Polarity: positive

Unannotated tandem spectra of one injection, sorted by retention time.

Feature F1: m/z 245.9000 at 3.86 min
92.041 | 5%; 98.029 | 7%; 108.068 | 6%; 124.089 | 100%; 132.906 | 11%; 147.913 | 10%; 148.095 | 7%; 149.092 | 7%; 149.909 | 22%; 167.917 | 17%

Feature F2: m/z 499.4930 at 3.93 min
88.070 | 32%; 88.078 | 100%; 130.067 | 5%; 142.071 | 5%; 145.052 | 6%; 146.028 | 4%; 242.251 | 81%; 243.258 | 13%; 243.289 | 4%; 319.127 | 5%

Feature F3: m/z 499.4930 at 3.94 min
88.078 | 100%; 136.074 | 7%; 169.083 | 7%; 207.153 | 10%; 218.159 | 6%; 230.246 | 9%; 242.253 | 67%; 243.251 | 59%; 409.175 | 6%; 429.186 | 9%

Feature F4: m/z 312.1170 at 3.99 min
140.054 | 33%; 167.065 | 100%; 168.067 | 11%; 185.078 | 14%; 209.877 | 7%; 210.883 | 8%; 211.880 | 15%; 228.895 | 5%

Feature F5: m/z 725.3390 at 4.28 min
229.158 | 4%; 268.032 | 4%; 350.213 | 10%; 356.222 | 3%; 523.721 | 3%; 561.961 | 4%; 562.752 | 3%; 635.258 | 8%; 654.729 | 3%; 725.337 | 100%

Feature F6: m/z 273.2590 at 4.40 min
132.905 | 8%; 148.921 | 5%; 173.935 | 7%; 187.910 | 8%; 212.239 | 5%; 230.252 | 100%; 231.260 | 17%; 232.256 | 12%; 255.248 | 9%; 256.228 | 7%

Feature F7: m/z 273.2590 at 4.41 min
87.059 | 8%; 122.976 | 7%; 124.086 | 7%; 152.902 | 8%; 165.923 | 6%; 168.074 | 9%; 212.230 | 21%; 212.250 | 11%; 230.249 | 100%; 231.258 | 34%

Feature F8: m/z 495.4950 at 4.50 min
107.050 | 1%; 140.110 | 2%; 212.245 | 6%; 236.246 | 4%; 248.239 | 2%; 266.253 | 11%; 268.266 | 2%; 284.261 | 5%; 286.259 | 1%; 495.496 | 100%

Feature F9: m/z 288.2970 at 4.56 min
71.047 | 18%; 72.047 | 19%; 86.099 | 19%; 87.061 | 18%; 107.093 | 20%; 130.069 | 20%; 145.057 | 27%; 157.083 | 23%; 200.935 | 100%; 228.088 | 19%

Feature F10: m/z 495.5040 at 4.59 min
126.090 | 36%; 212.246 | 48%; 237.047 | 23%; 266.251 | 100%; 268.262 | 22%; 272.274 | 19%; 284.263 | 53%; 327.302 | 48%; 365.360 | 22%; 381.258 | 20%

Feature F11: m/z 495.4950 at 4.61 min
96.085 | 2%; 112.079 | 3%; 124.080 | 4%; 212.243 | 3%; 224.140 | 2%; 230.165 | 2%; 266.251 | 10%; 284.264 | 5%; 338.167 | 2%; 495.497 | 100%

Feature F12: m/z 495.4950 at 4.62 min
145.105 | 3%; 184.080 | 7%; 205.158 | 3%; 212.240 | 4%; 224.243 | 3%; 240.227 | 3%; 251.148 | 6%; 252.265 | 3%; 284.270 | 9%; 495.499 | 100%

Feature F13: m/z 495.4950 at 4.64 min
125.011 | 5%; 184.075 | 10%; 212.244 | 6%; 219.130 | 4%; 236.235 | 5%; 242.250 | 4%; 266.250 | 7%; 284.268 | 5%; 365.352 | 7%; 495.498 | 100%

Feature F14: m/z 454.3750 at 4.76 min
98.102 | 9%; 184.211 | 52%; 196.211 | 100%; 252.275 | 85%; 253.235 | 18%; 254.284 | 16%; 295.285 | 12%; 296.268 | 16%; 310.302 | 9%; 341.285 | 13%

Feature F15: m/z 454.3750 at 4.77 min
84.085 | 18%; 182.192 | 12%; 184.212 | 25%; 196.212 | 80%; 197.215 | 31%; 252.276 | 100%; 253.277 | 21%; 254.277 | 25%; 295.279 | 26%; 341.286 | 26%

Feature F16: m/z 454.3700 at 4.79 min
98.094 | 9%; 175.119 | 8%; 184.211 | 24%; 196.212 | 100%; 252.270 | 45%; 253.276 | 17%; 295.273 | 17%; 309.288 | 12%; 341.282 | 30%; 378.832 | 8%

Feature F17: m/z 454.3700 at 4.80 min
84.084 | 12%; 133.100 | 11%; 184.206 | 54%; 196.208 | 82%; 197.216 | 50%; 252.275 | 100%; 296.287 | 10%; 309.304 | 16%; 318.883 | 12%; 341.285 | 33%

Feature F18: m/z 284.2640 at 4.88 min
80.051 | 21%; 102.092 | 28%; 141.113 | 15%; 180.925 | 29%; 198.935 | 100%; 199.935 | 21%; 203.944 | 15%; 217.942 | 17%; 226.911 | 24%; 256.101 | 38%

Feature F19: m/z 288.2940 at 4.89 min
88.076 | 13%; 145.108 | 7%; 149.098 | 6%; 203.111 | 20%; 217.117 | 15%; 233.165 | 27%; 234.164 | 30%; 249.189 | 100%; 250.198 | 11%; 271.289 | 7%

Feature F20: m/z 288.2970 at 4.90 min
88.079 | 21%; 104.068 | 13%; 106.092 | 20%; 175.080 | 17%; 180.864 | 16%; 191.105 | 20%; 203.111 | 26%; 233.159 | 68%; 249.190 | 100%; 288.297 | 13%

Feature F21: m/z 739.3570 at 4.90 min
223.104 | 15%; 242.102 | 5%; 297.246 | 5%; 303.984 | 6%; 386.181 | 5%; 406.677 | 5%; 593.241 | 5%; 608.216 | 5%; 687.824 | 5%; 739.362 | 100%

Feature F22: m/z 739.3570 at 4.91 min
227.123 | 28%; 290.160 | 30%; 290.861 | 28%; 305.164 | 29%; 323.159 | 30%; 465.550 | 29%; 549.245 | 41%; 565.300 | 32%; 596.733 | 100%; 666.845 | 29%

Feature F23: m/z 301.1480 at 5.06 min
77.043 | 10%; 91.057 | 100%; 104.053 | 6%; 105.038 | 6%; 141.077 | 6%; 152.070 | 16%; 166.086 | 7%; 179.096 | 6%; 229.152 | 8%; 256.276 | 7%

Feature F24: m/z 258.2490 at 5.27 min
71.093 | 23%; 72.048 | 100%; 86.066 | 8%; 119.057 | 8%; 180.924 | 8%; 212.247 | 28%; 213.240 | 8%; 230.254 | 41%; 240.244 | 17%; 241.233 | 11%

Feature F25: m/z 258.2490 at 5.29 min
71.089 | 13%; 72.048 | 100%; 74.062 | 6%; 86.063 | 10%; 98.064 | 9%; 178.100 | 7%; 200.939 | 7%; 212.241 | 24%; 230.255 | 59%; 240.237 | 33%

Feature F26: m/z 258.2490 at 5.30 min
117.075 | 7%; 146.067 | 10%; 198.931 | 7%; 212.239 | 100%; 218.942 | 11%; 230.249 | 43%; 231.264 | 13%; 240.240 | 41%; 241.247 | 18%; 258.248 | 10%

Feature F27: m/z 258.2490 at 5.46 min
72.047 | 91%; 86.064 | 13%; 172.118 | 14%; 200.924 | 11%; 212.239 | 64%; 212.250 | 13%; 229.997 | 11%; 230.255 | 100%; 231.258 | 20%; 240.234 | 65%

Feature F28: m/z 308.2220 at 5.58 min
209.878 | 100%; 210.880 | 24%; 211.880 | 12%; 225.895 | 5%; 227.890 | 31%; 228.892 | 6%; 245.889 | 6%; 250.909 | 15%

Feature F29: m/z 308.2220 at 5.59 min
86.061 | 5%; 192.878 | 7%; 207.878 | 9%; 209.881 | 100%; 210.879 | 14%; 211.878 | 7%; 227.890 | 19%; 229.889 | 5%; 268.913 | 9%

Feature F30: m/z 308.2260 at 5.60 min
209.877 | 100%; 210.884 | 13%; 227.886 | 30%; 229.888 | 6%; 245.896 | 5%; 250.906 | 9%; 268.917 | 6%
